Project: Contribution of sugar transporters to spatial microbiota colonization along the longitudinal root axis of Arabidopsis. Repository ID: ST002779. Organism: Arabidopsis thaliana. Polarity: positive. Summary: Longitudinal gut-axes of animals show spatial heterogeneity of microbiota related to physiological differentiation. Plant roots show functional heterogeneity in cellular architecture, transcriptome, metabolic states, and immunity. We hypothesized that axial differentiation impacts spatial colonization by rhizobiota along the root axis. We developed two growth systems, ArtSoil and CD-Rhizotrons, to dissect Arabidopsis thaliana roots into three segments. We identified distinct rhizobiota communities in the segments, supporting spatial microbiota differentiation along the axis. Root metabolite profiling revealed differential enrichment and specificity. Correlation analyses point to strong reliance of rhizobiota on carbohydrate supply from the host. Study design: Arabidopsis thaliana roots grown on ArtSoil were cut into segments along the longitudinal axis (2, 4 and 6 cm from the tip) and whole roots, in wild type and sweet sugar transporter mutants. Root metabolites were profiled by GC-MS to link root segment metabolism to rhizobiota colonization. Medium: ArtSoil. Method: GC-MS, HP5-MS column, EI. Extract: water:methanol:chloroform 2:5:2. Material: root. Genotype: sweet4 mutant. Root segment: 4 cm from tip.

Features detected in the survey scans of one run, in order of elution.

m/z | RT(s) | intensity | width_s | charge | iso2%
118.0 | 716 | 3.2e3 | 3 | - | -
308.1 | 716 | 2.4e3 | 2 | 1 | -
305.0 | 716 | 1.3e3 | 2 | - | -
191.0 | 716 | 4.2e3 | 2 | - | -
221.0 | 716 | 2.0e3 | 5 | - | -
218.0 | 717 | 2.3e3 | 3 | - | -
217.1 | 717 | 5.0e3 | 2 | - | -
373.0 | 717 | 1.3e3 | 2 | 1 | 29
125.0 | 718 | 1.3e3 | 2 | - | -
155.0 | 718 | 2.6e3 | 3 | - | -
227.1 | 719 | 2.7e3 | 2 | 1 | 20
344.1 | 719 | 1.4e3 | 2 | - | -
211.0 | 719 | 3.8e3 | 5 | 1 | -
283.0 | 720 | 1.7e3 | 3 | - | -
156.0 | 722 | 6.6e3 | 2 | - | -
157.0 | 722 | 2.7e3 | 3 | - | -
327.1 | 722 | 3.2e3 | 2 | - | -
254.0 | 722 | 1.9e3 | 2 | - | -
328.0 | 722 | 1.3e3 | 1 | - | -
179.0 | 723 | 1.4e3 | 2 | - | -
310.1 | 724 | 1.4e3 | 2 | - | -
244.0 | 724 | 1.7e3 | 4 | - | -
217.1 | 725 | 4.2e3 | 2 | - | -
66.9 | 726 | 2.2e3 | 6 | - | -
186.0 | 727 | 1.3e3 | 2 | - | -
159.0 | 727 | 1.7e3 | 2 | - | -
216.0 | 727 | 1.6e3 | 2 | - | -
188.0 | 728 | 1.6e3 | 2 | - | -
142.0 | 728 | 4.0e3 | 2 | - | -
245.1 | 730 | 3.1e3 | 2 | - | -
115.0 | 730 | 3.8e3 | 3 | - | -
203.1 | 730 | 1.9e3 | 2 | - | -
321.1 | 730 | 1.7e3 | 2 | 1 | -
155.0 | 730 | 1.4e3 | 2 | - | -
98.0 | 730 | 1.3e3 | 2 | - | -
172.0 | 730 | 1.3e3 | 2 | - | -
218.1 | 731 | 9.8e3 | 2 | - | -
100.0 | 731 | 9.1e3 | 2 | - | -
363.2 | 731 | 7.3e3 | 2 | 1 | 19
140.0 | 731 | 3.9e3 | 2 | - | -
221.0 | 731 | 3.1e3 | 2 | - | -
174.0 | 731 | 3.0e3 | 2 | - | -
219.1 | 731 | 2.9e3 | 2 | - | -
113.0 | 731 | 2.9e3 | 3 | - | -
114.0 | 731 | 2.8e3 | 2 | - | -
274.0 | 731 | 2.4e3 | 2 | - | -
214.0 | 731 | 1.5e3 | 2 | - | -
175.0 | 731 | 1.3e3 | 2 | - | -
99.0 | 731 | 1.3e3 | 2 | - | -
112.0 | 731 | 1.3e3 | 2 | - | -
204.1 | 731 | 6.8e3 | 2 | - | -
258.1 | 731 | 6.4e3 | 2 | 1 | 12
101.0 | 731 | 2.8e3 | 3 | - | -
320.1 | 731 | 2.5e3 | 2 | - | -
205.0 | 731 | 2.0e3 | 2 | - | -
202.1 | 731 | 1.9e3 | 2 | - | -
216.0 | 731 | 1.4e3 | 2 | - | -
190.0 | 731 | 1.4e3 | 2 | - | -
217.1 | 731 | 3.7e3 | 2 | - | -
267.0 | 733 | 4.6e3 | 2 | 1 | 18
282.0 | 733 | 1.4e3 | 2 | - | -
262.1 | 733 | 4.9e3 | 2 | 1 | 16
223.0 | 733 | 3.4e3 | 2 | 1 | 16
193.0 | 733 | 3.0e3 | 2 | 1 | -
174.0 | 734 | 1.4e3 | 2 | - | -
217.0 | 735 | 2.6e3 | 4 | - | -
84.0 | 736 | 2.4e3 | 3 | - | -
193.0 | 736 | 2.0e3 | 2 | - | -
218.1 | 736 | 1.1e4 | 2 | 1 | 9
83.1 | 736 | 9.6e3 | 2 | - | -
94.1 | 736 | 6.6e3 | 2 | - | -
136.1 | 736 | 6.0e3 | 2 | - | -
67.0 | 736 | 5.5e3 | 3 | - | -
93.0 | 736 | 4.2e3 | 2 | - | -
62.0 | 736 | 4.0e3 | 2 | - | -
109.0 | 736 | 3.3e3 | 2 | - | -
68.0 | 736 | 2.8e3 | 2 | - | -
137.1 | 736 | 1.4e3 | 2 | - | -
82.1 | 737 | 8.1e3 | 2 | - | -
108.1 | 737 | 7.8e3 | 2 | - | -
192.1 | 737 | 7.2e3 | 2 | - | -
97.1 | 737 | 6.7e3 | 2 | - | -
81.0 | 737 | 6.4e3 | 2 | - | -
80.1 | 737 | 6.1e3 | 3 | - | -
170.1 | 737 | 4.7e3 | 2 | - | -
122.1 | 737 | 4.5e3 | 2 | 1 | 25
95.1 | 737 | 4.2e3 | 2 | - | -
145.0 | 737 | 1.9e3 | 2 | - | -
121.0 | 737 | 1.8e3 | 2 | - | -
63.0 | 737 | 2.8e3 | 2 | - | -
231.1 | 738 | 2.9e3 | 2 | - | -
216.0 | 740 | 1.8e3 | 2 | - | -
189.0 | 740 | 1.7e3 | 2 | - | -
188.0 | 740 | 4.4e3 | 2 | - | -
217.0 | 740 | 2.7e3 | 3 | - | -
333.1 | 740 | 1.7e3 | 2 | 1 | 26
89.0 | 741 | 2.4e3 | 4 | - | -
197.0 | 741 | 2.7e3 | 2 | - | -
204.0 | 741 | 2.2e3 | 2 | - | -
86.0 | 741 | 3.5e3 | 2 | - | -
286.1 | 741 | 1.9e3 | 2 | - | -
84.0 | 742 | 2.4e3 | 2 | - | -
285.0 | 742 | 1.6e3 | 2 | - | -
397.2 | 742 | 6.3e3 | 2 | 1 | 15
377.1 | 742 | 5.3e3 | 2 | 1 | 7
66.9 | 743 | 2.2e3 | 3 | - | -
132.0 | 743 | 6.5e3 | 2 | - | -
145.0 | 743 | 2.9e3 | 2 | - | -
129.0 | 743 | 5.1e3 | 2 | - | -
211.0 | 744 | 1.7e3 | 2 | - | -
214.2 | 746 | 7.3e3 | 2 | 1 | 12
116.0 | 746 | 2.7e3 | 2 | - | -
323.1 | 747 | 2.1e3 | 1 | - | -
174.0 | 747 | 1.3e3 | 2 | - | -
189.0 | 747 | 2.0e3 | 2 | - | -
403.2 | 748 | 1.5e3 | 2 | 1 | -
415.0 | 748 | 1.4e3 | 2 | 1 | -
328.0 | 748 | 1.4e3 | 2 | - | -
221.0 | 748 | 7.3e3 | 2 | 1 | 16
326.1 | 748 | 5.6e3 | 1 | - | -
591.2 | 748 | 1.6e3 | 2 | 1 | -
295.1 | 748 | 1.3e3 | 2 | - | -
327.0 | 748 | 2.5e3 | 2 | - | -
341.0 | 748 | 2.3e3 | 2 | 1 | -
271.0 | 749 | 2.2e3 | 1 | 1 | -
355.1 | 750 | 1.0e4 | 2 | 1 | -
245.1 | 750 | 8.9e3 | 2 | 1 | 18
281.0 | 750 | 4.0e3 | 4 | 1 | -
231.1 | 750 | 3.4e3 | 2 | - | -
357.0 | 750 | 3.2e3 | 2 | 1 | -
400.9 | 750 | 2.5e3 | 2 | 1 | -
205.0 | 750 | 1.7e3 | 5 | - | -
157.0 | 750 | 1.4e3 | 2 | - | -
243.0 | 753 | 1.8e3 | 2 | - | -
217.0 | 753 | 2.6e3 | 3 | - | -
307.1 | 758 | 2.8e3 | 2 | 1 | -
275.1 | 758 | 1.8e3 | 2 | 1 | -
217.1 | 758 | 9.1e3 | 2 | - | -
245.1 | 759 | 3.5e3 | 4 | - | -
219.0 | 760 | 2.2e3 | 4 | - | -
216.1 | 760 | 2.1e3 | 2 | - | -
218.1 | 760 | 7.9e3 | 2 | - | -
100.0 | 760 | 7.8e3 | 2 | - | -
202.0 | 760 | 6.5e3 | 2 | - | -
115.0 | 760 | 4.9e3 | 2 | - | -
159.1 | 760 | 4.8e3 | 2 | - | -
258.1 | 760 | 4.7e3 | 2 | - | -
118.0 | 760 | 3.8e3 | 2 | - | -
305.1 | 760 | 3.2e3 | 2 | 1 | -
114.0 | 760 | 2.6e3 | 2 | - | -
129.0 | 760 | 2.5e3 | 4 | - | -
172.0 | 760 | 2.0e3 | 2 | - | -
102.0 | 760 | 1.9e3 | 3 | - | -
171.0 | 760 | 1.4e3 | 3 | - | -
169.0 | 760 | 1.3e3 | 2 | - | -
103.0 | 760 | 7.3e3 | 6 | - | -
189.1 | 760 | 4.4e3 | 2 | - | -
213.1 | 760 | 4.1e3 | 2 | - | -
215.1 | 760 | 3.1e3 | 2 | - | -
190.0 | 760 | 2.8e3 | 2 | - | -
204.0 | 760 | 2.7e3 | 4 | - | -
243.1 | 760 | 2.7e3 | 2 | - | -
348.1 | 760 | 2.6e3 | 2 | - | -
203.0 | 760 | 2.3e3 | 2 | - | -
259.0 | 760 | 1.9e3 | 2 | - | -
144.0 | 760 | 1.9e3 | 2 | - | -
84.0 | 760 | 1.8e3 | 3 | - | -
214.1 | 760 | 1.5e3 | 2 | - | -
98.0 | 760 | 1.4e3 | 3 | - | -
155.0 | 760 | 1.3e3 | 4 | - | -
244.0 | 760 | 1.3e3 | 2 | - | -
246.1 | 760 | 2.8e3 | 3 | - | -
128.0 | 760 | 2.8e3 | 3 | - | -
408.2 | 760 | 2.6e3 | 2 | 1 | 23
333.1 | 760 | 2.6e3 | 2 | 1 | -
205.0 | 760 | 1.6e3 | 4 | - | -
335.0 | 760 | 1.5e3 | 2 | - | -
174.0 | 760 | 1.5e3 | 2 | - | -
271.0 | 761 | 4.7e3 | 1 | 1 | 24
336.1 | 761 | 1.9e3 | 2 | 1 | -
451.1 | 761 | 3.2e3 | 2 | 1 | 22
221.0 | 762 | 2.5e3 | 6 | - | -
197.0 | 764 | 1.4e3 | 2 | - | -
255.0 | 764 | 1.3e3 | 2 | - | -
239.1 | 765 | 1.3e3 | 2 | - | -
175.0 | 765 | 1.5e3 | 2 | - | -
174.1 | 765 | 5.0e3 | 2 | - | -
276.1 | 768 | 1.3e3 | 2 | - | -
262.1 | 769 | 1.3e3 | 2 | - | -
307.1 | 769 | 1.1e4 | 2 | 1 | 15
189.0 | 769 | 4.3e3 | 2 | - | -
160.0 | 769 | 2.4e3 | 2 | - | -
277.1 | 769 | 2.8e3 | 2 | 1 | 20
205.0 | 769 | 2.7e3 | 3 | - | -
233.0 | 769 | 1.3e3 | 2 | - | -
191.0 | 770 | 2.6e3 | 4 | - | -
303.0 | 770 | 2.0e3 | 2 | 1 | -
204.1 | 770 | 4.2e3 | 3 | - | -
187.0 | 770 | 2.6e3 | 2 | - | -
169.0 | 770 | 2.2e3 | 2 | - | -
90.1 | 771 | 4.8e3 | 2 | - | -
84.0 | 771 | 5.9e3 | 2 | - | -
157.1 | 771 | 5.2e3 | 2 | - | -
116.0 | 771 | 4.5e3 | 2 | - | -
229.1 | 771 | 3.6e3 | 2 | - | -
230.0 | 771 | 1.9e3 | 2 | - | -
139.0 | 771 | 1.7e3 | 4 | - | -
140.0 | 771 | 1.4e3 | 2 | - | -
185.0 | 771 | 1.4e3 | 4 | - | -
142.0 | 771 | 1.4e3 | 3 | - | -
83.0 | 772 | 5.8e3 | 2 | - | -
158.0 | 772 | 4.0e3 | 2 | - | -
275.1 | 772 | 2.5e3 | 2 | - | -
243.1 | 772 | 2.7e3 | 2 | - | -
172.1 | 772 | 1.7e3 | 2 | - | -
220.0 | 772 | 1.9e3 | 2 | - | -
224.0 | 774 | 1.9e3 | 2 | 1 | 20
181.0 | 774 | 2.1e3 | 1 | - | -
255.0 | 774 | 1.5e3 | 2 | - | -
199.1 | 774 | 1.0e4 | 2 | 1 | 9
85.0 | 774 | 2.8e3 | 2 | - | -
166.0 | 774 | 2.7e3 | 2 | - | -
128.0 | 774 | 3.9e3 | 3 | - | -
165.0 | 774 | 2.1e3 | 2 | - | -
145.0 | 774 | 2.5e3 | 2 | - | -
232.0 | 774 | 1.5e3 | 2 | - | -
203.0 | 775 | 1.4e3 | 3 | - | -
292.2 | 775 | 1.2e4 | 2 | 1 | 8
261.1 | 775 | 1.8e3 | 2 | 1 | -
288.1 | 775 | 1.8e3 | 2 | - | -
219.0 | 775 | 1.5e3 | 2 | - | -
171.0 | 775 | 1.4e3 | 3 | - | -
129.0 | 775 | 5.9e3 | 2 | - | -
221.1 | 775 | 5.8e3 | 2 | 1 | 14
205.0 | 775 | 2.0e3 | 2 | - | -
306.1 | 775 | 1.7e3 | 2 | - | -
307.1 | 775 | 1.3e3 | 2 | 1 | -
275.1 | 775 | 5.8e3 | 2 | 1 | -
231.1 | 777 | 3.3e3 | 2 | - | -
190.0 | 777 | 2.1e3 | 2 | - | -
348.1 | 777 | 1.7e3 | 2 | - | -
99.1 | 777 | 4.5e3 | 2 | - | -
161.0 | 777 | 3.9e3 | 2 | - | -
180.1 | 777 | 2.4e3 | 2 | - | -
277.1 | 778 | 9.8e3 | 2 | - | -
189.1 | 778 | 8.2e3 | 2 | - | -
321.1 | 778 | 7.3e3 | 2 | 1 | 18
83.1 | 778 | 3.7e3 | 2 | - | -
123.1 | 778 | 3.5e3 | 2 | - | -
137.1 | 778 | 3.0e3 | 2 | - | -
179.1 | 778 | 2.7e3 | 2 | - | -
81.0 | 778 | 2.5e3 | 3 | - | -
305.1 | 778 | 2.4e3 | 2 | - | -
111.0 | 778 | 2.3e3 | 2 | - | -
109.1 | 778 | 2.2e3 | 2 | - | -
82.0 | 778 | 2.2e3 | 3 | - | -
96.1 | 778 | 2.2e3 | 3 | - | -
274.0 | 778 | 2.2e3 | 2 | - | -
151.0 | 778 | 1.6e3 | 3 | - | -
394.1 | 778 | 1.5e3 | 2 | 1 | -
234.0 | 778 | 1.3e3 | 2 | - | -
84.0 | 778 | 5.1e3 | 2 | - | -
156.1 | 778 | 3.6e3 | 2 | - | -
98.1 | 778 | 2.7e3 | 2 | - | -
89.0 | 778 | 2.3e3 | 6 | - | -
138.1 | 778 | 2.0e3 | 2 | - | -
204.0 | 778 | 1.8e3 | 3 | - | -
95.0 | 778 | 1.7e3 | 3 | - | -
125.0 | 778 | 1.6e3 | 2 | - | -
230.0 | 778 | 1.5e3 | 2 | - | -
66.9 | 778 | 2.3e3 | 34 | - | -
293.1 | 778 | 2.0e3 | 3 | 1 | -
466.2 | 778 | 1.6e3 | 2 | 1 | -
233.0 | 778 | 1.5e3 | 3 | - | -
306.1 | 778 | 1.5e3 | 2 | - | -
162.0 | 778 | 1.3e3 | 2 | - | -
259.0 | 778 | 2.1e3 | 4 | - | -
245.0 | 778 | 1.8e3 | 3 | - | -
232.1 | 779 | 1.8e3 | 3 | - | -
255.1 | 779 | 3.7e3 | 2 | - | -
345.1 | 779 | 3.5e3 | 1 | - | -
145.0 | 779 | 2.2e3 | 2 | - | -
346.0 | 779 | 1.6e3 | 1 | - | -
257.0 | 779 | 1.5e3 | 2 | - | -
309.1 | 779 | 5.4e3 | 2 | 1 | 13
319.1 | 780 | 2.0e3 | 2 | - | -
307.1 | 780 | 2.3e3 | 2 | 1 | -
114.1 | 781 | 9.2e3 | 1 | - | -
86.0 | 781 | 5.0e3 | 2 | - | -
84.0 | 781 | 3.2e3 | 2 | - | -
138.9 | 781 | 2.4e3 | 2 | - | -
224.0 | 781 | 1.9e3 | 2 | - | -
236.0 | 781 | 1.7e3 | 2 | 1 | -
113.1 | 781 | 1.1e4 | 2 | - | -
98.0 | 781 | 3.3e3 | 2 | - | -
267.0 | 781 | 3.1e3 | 1 | - | -
112.1 | 781 | 1.5e3 | 2 | - | -
252.0 | 781 | 1.5e3 | 2 | - | -
99.0 | 781 | 1.4e3 | 3 | - | -
272.1 | 782 | 2.2e3 | 2 | - | -
101.0 | 782 | 4.7e3 | 3 | - | -
189.0 | 782 | 1.2e4 | 1 | 1 | -
133.0 | 782 | 8.5e3 | 3 | - | -
143.0 | 782 | 4.5e3 | 2 | - | -
161.0 | 782 | 3.8e3 | 2 | 1 | -
171.0 | 782 | 3.2e3 | 1 | - | -
317.1 | 782 | 2.7e3 | 1 | - | -
81.0 | 782 | 2.6e3 | 2 | - | -
142.0 | 782 | 2.4e3 | 2 | - | -
245.0 | 782 | 2.2e3 | 2 | - | -
103.0 | 782 | 8.5e3 | 2 | - | -
243.1 | 782 | 5.0e3 | 2 | - | -
155.0 | 782 | 3.2e3 | 2 | - | -
116.0 | 782 | 3.1e3 | 2 | - | -
159.0 | 782 | 1.6e3 | 2 | - | -
169.0 | 782 | 1.6e3 | 2 | - | -
177.0 | 782 | 1.6e3 | 2 | 1 | -
273.0 | 782 | 1.5e3 | 2 | 1 | -
231.0 | 782 | 1.5e3 | 2 | - | -
163.0 | 782 | 1.3e3 | 2 | - | -
244.1 | 782 | 1.6e3 | 2 | - | -
260.1 | 782 | 3.5e3 | 2 | - | -
261.0 | 782 | 1.4e3 | 2 | - | -
70.0 | 783 | 3.4e3 | 4 | - | -
157.0 | 783 | 2.2e3 | 4 | - | -
242.2 | 784 | 7.8e3 | 2 | - | -
330.1 | 784 | 1.3e3 | 2 | - | -
295.1 | 784 | 6.0e3 | 2 | 1 | 21
355.0 | 784 | 1.3e3 | 2 | - | -
207.0 | 784 | 9.2e3 | 2 | 1 | 14
281.0 | 784 | 4.8e3 | 2 | 1 | 21
340.9 | 784 | 3.1e3 | 2 | 1 | 28
369.1 | 784 | 3.0e3 | 2 | 1 | 24
326.9 | 784 | 1.5e3 | 2 | 1 | -
319.1 | 785 | 1.7e3 | 2 | 1 | 18
227.1 | 786 | 1.3e3 | 2 | - | -
159.0 | 786 | 1.3e3 | 2 | - | -
197.1 | 787 | 2.1e3 | 3 | - | -
285.2 | 790 | 1.3e3 | 2 | - | -
416.1 | 791 | 2.0e3 | 1 | 1 | 23
299.0 | 793 | 1.3e3 | 2 | 1 | -
208.9 | 795 | 1.5e3 | 3 | 1 | -
304.1 | 795 | 2.1e3 | 2 | - | -
230.1 | 795 | 3.2e3 | 2 | - | -
334.1 | 795 | 2.8e3 | 2 | 1 | -
395.2 | 795 | 2.0e3 | 2 | 1 | -
329.1 | 795 | 1.8e3 | 2 | - | -
202.1 | 795 | 1.8e3 | 2 | - | -
84.0 | 795 | 1.8e3 | 4 | - | -
271.1 | 795 | 1.6e3 | 2 | - | -
215.0 | 795 | 1.6e3 | 2 | - | -
190.0 | 795 | 1.1e4 | 2 | - | -
229.1 | 795 | 1.0e4 | 2 | - | -
228.1 | 795 | 7.3e3 | 2 | - | -
333.1 | 795 | 6.1e3 | 2 | - | -
216.1 | 795 | 5.5e3 | 2 | - | -
244.1 | 795 | 4.8e3 | 2 | - | -
422.2 | 795 | 4.6e3 | 2 | 1 | 25
188.1 | 795 | 3.9e3 | 2 | - | -
119.0 | 795 | 3.7e3 | 3 | - | -
163.0 | 795 | 3.2e3 | 2 | 1 | -
177.0 | 795 | 2.8e3 | 2 | - | -
139.0 | 795 | 2.7e3 | 2 | - | -
344.2 | 795 | 2.6e3 | 2 | - | -
231.0 | 795 | 2.3e3 | 2 | - | -
114.0 | 795 | 2.3e3 | 3 | - | -
201.0 | 795 | 1.7e3 | 2 | - | -
301.0 | 795 | 1.5e3 | 2 | - | -
293.1 | 795 | 1.3e3 | 2 | - | -
89.0 | 795 | 7.7e3 | 2 | - | -
221.0 | 795 | 6.8e3 | 2 | 1 | 15
72.1 | 795 | 6.3e3 | 3 | - | -
291.1 | 795 | 5.7e3 | 2 | - | -
306.1 | 795 | 5.6e3 | 2 | - | -
143.1 | 795 | 4.7e3 | 2 | - | -
115.0 | 795 | 4.4e3 | 3 | - | -
113.0 | 795 | 4.0e3 | 3 | - | -
305.1 | 795 | 4.0e3 | 2 | - | -
245.1 | 795 | 3.9e3 | 2 | 1 | -
160.0 | 795 | 3.1e3 | 3 | - | -
145.0 | 795 | 3.0e3 | 2 | - | -
135.0 | 795 | 2.8e3 | 3 | - | -
88.0 | 795 | 2.5e3 | 2 | - | -
66.9 | 795 | 2.4e3 | 14 | - | -
142.0 | 795 | 2.4e3 | 3 | - | -
292.1 | 795 | 2.0e3 | 2 | - | -
64.0 | 795 | 1.9e3 | 3 | - | -
211.0 | 795 | 1.9e3 | 2 | - | -
345.1 | 795 | 1.8e3 | 2 | - | -
200.0 | 795 | 1.7e3 | 3 | - | -
141.0 | 795 | 1.4e3 | 2 | - | -
173.0 | 795 | 1.4e3 | 3 | - | -
102.0 | 796 | 8.2e3 | 2 | - | -
116.0 | 796 | 7.8e3 | 3 | - | -
118.0 | 796 | 6.1e3 | 3 | - | -
100.0 | 796 | 5.7e3 | 3 | - | -
175.0 | 796 | 4.3e3 | 3 | - | -
161.0 | 796 | 2.6e3 | 2 | - | -
170.0 | 796 | 2.0e3 | 2 | - | -
81.0 | 796 | 1.9e3 | 3 | - | -
